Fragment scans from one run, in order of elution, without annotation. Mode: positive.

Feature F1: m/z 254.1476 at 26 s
254.1477 | 7; 196.0983 | 7
195.0952 | 100; 194.1111 | 8
168.1015 | 3; 167.0983 | 38
166.1138 | 3; 154.0528 | 3
125.0477 | 25; 122.0727 | 4
98.0340 | 13; 70.0358 | 5

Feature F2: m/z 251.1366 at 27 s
251.1362 | 2; 196.0988 | 4
195.0953 | 100; 194.1112 | 6
178.1149 | 4; 167.0983 | 33
125.0478 | 21; 122.0733 | 3
110.0466 | 12; 98.0339 | 10
70.0358 | 4

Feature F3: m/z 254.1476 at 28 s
254.1474 | 6; 197.1083 | 2
196.0983 | 7; 195.0952 | 100
194.1112 | 6; 168.1021 | 3
167.0984 | 35; 154.0529 | 3
125.0476 | 26; 122.0729 | 3
98.0340 | 13; 70.0358 | 5

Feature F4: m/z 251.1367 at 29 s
251.1367 | 3; 196.0987 | 3
195.0955 | 100; 194.1112 | 5
178.1146 | 6; 167.0984 | 32
154.0535 | 2; 148.9909 | 2
130.9788 | 2; 125.0478 | 23
122.0730 | 3; 110.0464 | 19
98.0340 | 11; 70.0360 | 3

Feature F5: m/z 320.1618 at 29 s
320.1602 | 16; 303.1346 | 7
262.1132 | 13; 261.1102 | 100
233.1136 | 46; 216.0869 | 20
188.0889 | 12; 155.0618 | 15
136.0538 | 19; 134.0384 | 10
127.0624 | 9; 120.0567 | 6
107.0240 | 14; 98.0339 | 12

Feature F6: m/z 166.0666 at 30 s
121.0601 | 6; 120.0570 | 100
119.0492 | 2; 118.0408 | 2
105.0194 | 3; 104.0318 | 6
103.0288 | 96; 95.0225 | 3
93.0431 | 8; 91.0273 | 11
79.0260 | 4; 77.0104 | 5
70.0359 | 2

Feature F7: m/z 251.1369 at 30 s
251.1355 | 3; 196.0979 | 5
195.0951 | 100; 194.1115 | 6
178.1153 | 7; 167.0979 | 34
154.0534 | 3; 148.9914 | 5
130.9789 | 6; 125.0479 | 23
122.0729 | 3; 110.0465 | 25
98.0341 | 10; 70.0359 | 4

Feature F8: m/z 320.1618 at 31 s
320.1629 | 17; 261.1099 | 100
233.1147 | 49; 216.0864 | 20
211.0895 | 11; 188.0886 | 9
155.0610 | 19; 136.0541 | 16
134.0391 | 12; 120.0581 | 9
107.0245 | 18; 98.0345 | 20
86.0693 | 12; 70.0359 | 16

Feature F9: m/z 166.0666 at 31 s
121.0604 | 6; 120.0570 | 92
119.0489 | 2; 118.0416 | 2
107.0238 | 2; 104.0326 | 7
103.0287 | 100; 102.0207 | 2
95.0228 | 2; 93.0434 | 8
91.0273 | 11; 79.0263 | 6
77.0104 | 6; 70.0359 | 3

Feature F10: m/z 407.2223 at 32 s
292.1561 | 6; 247.1298 | 11
244.1150 | 14; 211.0909 | 10
181.0788 | 17; 169.0778 | 7
147.0552 | 7; 136.0534 | 41
130.0827 | 6; 129.0792 | 100
127.0629 | 9; 116.0464 | 21
84.0536 | 38; 70.0357 | 12

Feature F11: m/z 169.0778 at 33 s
169.0765 | 54; 154.0555 | 6
152.0494 | 12; 141.0796 | 11
134.0369 | 19; 124.0509 | 9
121.0593 | 24; 120.0563 | 10
104.0325 | 20; 103.0285 | 13
98.0341 | 47; 96.0545 | 29
72.0157 | 24; 70.0356 | 100

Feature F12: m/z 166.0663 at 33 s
121.0600 | 6; 120.0570 | 100
119.0478 | 3; 105.0197 | 3
104.0316 | 5; 103.0289 | 91
98.0341 | 7; 96.0537 | 5
95.0236 | 5; 93.0435 | 9
91.0267 | 9; 79.0258 | 5
77.0092 | 4; 70.0360 | 15

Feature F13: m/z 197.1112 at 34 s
197.1140 | 19; 169.1141 | 30
154.0533 | 100; 150.9480 | 43
141.1181 | 19; 132.9349 | 31
130.9796 | 16; 124.9951 | 18
124.0892 | 48; 112.0029 | 23
98.9492 | 35; 98.0341 | 20
92.9938 | 18; 70.0360 | 37

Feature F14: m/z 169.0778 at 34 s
169.0781 | 43; 167.0611 | 6
154.0533 | 5; 152.0485 | 5
141.0799 | 10; 134.0383 | 8
121.0575 | 5; 104.0318 | 4
103.0275 | 5; 98.0337 | 21
96.0547 | 24; 80.0213 | 4
72.0155 | 22; 70.0358 | 100

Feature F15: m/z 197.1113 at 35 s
197.1097 | 22; 169.1144 | 30
154.0525 | 100; 153.0450 | 18
150.9487 | 33; 132.9355 | 39
124.9960 | 13; 124.0885 | 42
116.9620 | 14; 112.0033 | 17
98.9497 | 46; 98.0336 | 30
92.9944 | 14; 70.0358 | 39

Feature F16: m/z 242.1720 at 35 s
225.1437 | 100; 197.1479 | 45
181.0771 | 24; 170.0848 | 24
154.0524 | 22; 152.1230 | 50
141.0804 | 98; 113.0826 | 78
112.0520 | 43; 98.9486 | 19
92.9925 | 20; 86.0689 | 25
85.0121 | 25; 84.0534 | 39

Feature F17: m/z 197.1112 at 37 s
197.1115 | 44; 169.1147 | 39
154.0529 | 100; 153.0434 | 19
150.9471 | 37; 141.1167 | 15
132.9359 | 43; 124.9947 | 16
124.0885 | 47; 116.9611 | 17
98.9498 | 63; 98.0333 | 25
72.0527 | 16; 70.0350 | 28

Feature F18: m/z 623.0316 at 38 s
623.0312 | 80; 558.0150 | 33
541.0049 | 9; 540.0035 | 100
477.9857 | 38; 475.9896 | 24
457.9782 | 7; 455.9830 | 21
415.9664 | 14; 413.9703 | 16
393.9640 | 25; 351.9514 | 10
331.9445 | 13; 289.9322 | 9

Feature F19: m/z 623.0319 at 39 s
623.0320 | 81; 558.0153 | 33
541.0060 | 8; 540.0039 | 100
477.9858 | 39; 475.9896 | 26
457.9796 | 6; 455.9831 | 21
415.9657 | 14; 413.9707 | 16
393.9643 | 22; 351.9518 | 9
331.9447 | 12; 289.9324 | 7

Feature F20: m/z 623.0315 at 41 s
623.0316 | 82; 558.0150 | 34
541.0056 | 9; 540.0036 | 100
477.9851 | 40; 475.9893 | 23
457.9788 | 7; 455.9823 | 23
415.9657 | 14; 413.9710 | 16
393.9632 | 25; 351.9514 | 9
331.9445 | 13; 289.9318 | 9

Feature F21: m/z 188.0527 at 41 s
170.0402 | 11; 147.0414 | 3
146.0385 | 29; 144.0580 | 20
143.0515 | 68; 142.0428 | 29
127.0310 | 3; 119.0475 | 4
118.0412 | 100; 117.0337 | 18
116.0366 | 7; 115.0298 | 50
98.9506 | 5; 91.0279 | 21

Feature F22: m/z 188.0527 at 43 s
170.0405 | 8; 155.0402 | 3
146.0387 | 22; 144.0584 | 21
143.0513 | 79; 142.0432 | 31
141.0348 | 3; 128.0279 | 3
119.0450 | 7; 118.0411 | 100
117.0336 | 23; 116.0359 | 8
115.0299 | 51; 91.0276 | 28

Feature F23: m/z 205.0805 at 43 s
188.0523 | 8; 170.0405 | 16
159.0718 | 12; 146.0386 | 74
144.0591 | 34; 143.0512 | 46
142.0432 | 24; 132.0582 | 26
130.0423 | 18; 119.0443 | 5
118.0412 | 100; 117.0342 | 16
115.0301 | 21; 91.0273 | 9

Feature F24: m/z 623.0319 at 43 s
623.0314 | 83; 558.0148 | 34
541.0061 | 9; 540.0040 | 100
477.9854 | 37; 475.9897 | 24
457.9799 | 7; 455.9821 | 20
415.9662 | 14; 413.9709 | 14
393.9638 | 24; 351.9513 | 10
331.9450 | 13; 289.9313 | 7

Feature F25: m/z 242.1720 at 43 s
225.1439 | 76; 197.1477 | 61
170.0853 | 18; 169.0784 | 11
152.1224 | 53; 141.0804 | 100
114.0167 | 10; 113.0831 | 63
113.0099 | 24; 112.0510 | 25
96.0540 | 11; 86.0690 | 31
85.0120 | 18; 84.0531 | 43

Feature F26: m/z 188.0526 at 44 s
170.0406 | 9; 146.0388 | 22
144.0581 | 21; 143.0512 | 72
142.0434 | 27; 128.0266 | 3
127.0309 | 2; 119.0441 | 5
118.0413 | 100; 117.0339 | 21
116.0349 | 8; 115.0299 | 45
103.0290 | 3; 91.0274 | 27

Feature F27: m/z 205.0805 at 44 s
188.0524 | 8; 170.0406 | 15
159.0714 | 11; 146.0386 | 73
144.0589 | 37; 143.0513 | 48
142.0434 | 23; 132.0582 | 26
130.0422 | 18; 119.0442 | 5
118.0412 | 100; 117.0340 | 14
115.0301 | 22; 91.0275 | 9

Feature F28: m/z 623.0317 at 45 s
623.0309 | 83; 558.0151 | 32
541.0040 | 8; 540.0035 | 100
477.9854 | 38; 475.9901 | 23
457.9792 | 6; 455.9820 | 18
415.9666 | 14; 413.9702 | 15
393.9630 | 23; 351.9511 | 9
331.9436 | 12; 289.9318 | 6

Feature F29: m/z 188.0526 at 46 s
170.0406 | 8; 146.0388 | 27
145.0440 | 2; 144.0584 | 25
143.0511 | 88; 142.0434 | 32
128.0288 | 2; 127.0317 | 3
119.0442 | 7; 118.0411 | 100
117.0341 | 24; 116.0366 | 11
115.0300 | 53; 91.0273 | 35

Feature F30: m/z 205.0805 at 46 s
188.0522 | 8; 170.0403 | 15
159.0716 | 12; 146.0385 | 72
144.0589 | 36; 143.0513 | 47
142.0434 | 22; 132.0582 | 27
130.0424 | 18; 119.0442 | 5
118.0412 | 100; 117.0343 | 15
115.0299 | 24; 91.0273 | 10

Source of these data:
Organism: Bacillus sp.
Acquired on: impact HD
Study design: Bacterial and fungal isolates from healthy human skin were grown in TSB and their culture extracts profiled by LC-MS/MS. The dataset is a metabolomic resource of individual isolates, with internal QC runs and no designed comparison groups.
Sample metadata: medium: TSB; setting: human skin isolate; extract: SPE HLB, 100% MeOH elution; material: culture extract of skin isolate
Project: Human Skin Microbiome Isolates
